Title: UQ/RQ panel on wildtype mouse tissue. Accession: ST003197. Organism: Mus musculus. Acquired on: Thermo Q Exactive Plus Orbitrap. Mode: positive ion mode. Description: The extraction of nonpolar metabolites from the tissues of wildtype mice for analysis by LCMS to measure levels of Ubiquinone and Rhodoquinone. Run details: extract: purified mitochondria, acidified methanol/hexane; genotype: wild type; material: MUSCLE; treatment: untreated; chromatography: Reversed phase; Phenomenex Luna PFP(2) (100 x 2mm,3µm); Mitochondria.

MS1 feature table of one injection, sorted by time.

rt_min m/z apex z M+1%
8.39 661.503 2.1e4 2 43
8.39 673.529 2.0e4 - -
8.39 767.522 1.5e4 - -
8.39 738.540 1.5e4 - -
8.39 696.657 3.5e4 - -
8.39 762.562 1.7e4 1 46
8.39 612.506 1.2e4 - -
8.40 885.691 2.2e4 - -
8.40 967.744 2.1e4 - -
8.40 789.904 1.2e4 - -
8.40 656.526 1.6e4 - -
8.40 693.473 1.4e4 - -
8.40 746.563 1.3e4 - -
8.40 879.834 2.2e4 - -
8.40 713.442 1.8e4 - -
8.40 696.645 4.1e4 - -
8.40 870.711 2.6e4 - -
8.40 605.533 2.1e4 - -
8.40 601.469 1.9e4 - -
8.40 835.580 1.9e4 - -
8.40 649.449 1.7e4 - -
8.40 776.581 1.4e4 - -
8.40 687.557 1.3e4 - -
8.41 814.645 1.4e4 - -
8.41 647.461 1.2e4 - -
8.41 865.662 1.2e4 - -
8.41 601.477 1.9e4 - -
8.41 721.502 1.4e4 - -
8.41 788.610 1.9e4 - -
8.41 605.422 1.9e4 - -
8.41 879.608 2.1e4 - -
8.41 951.784 1.6e4 - -
8.41 928.741 1.3e4 - -
8.42 883.768 2.6e4 - -
8.42 700.558 1.6e4 - -
8.42 690.532 1.5e4 - -
8.42 927.764 2.4e4 - -
8.42 880.612 1.9e4 - -
8.42 841.680 1.4e4 - -
8.42 886.702 1.4e4 - -
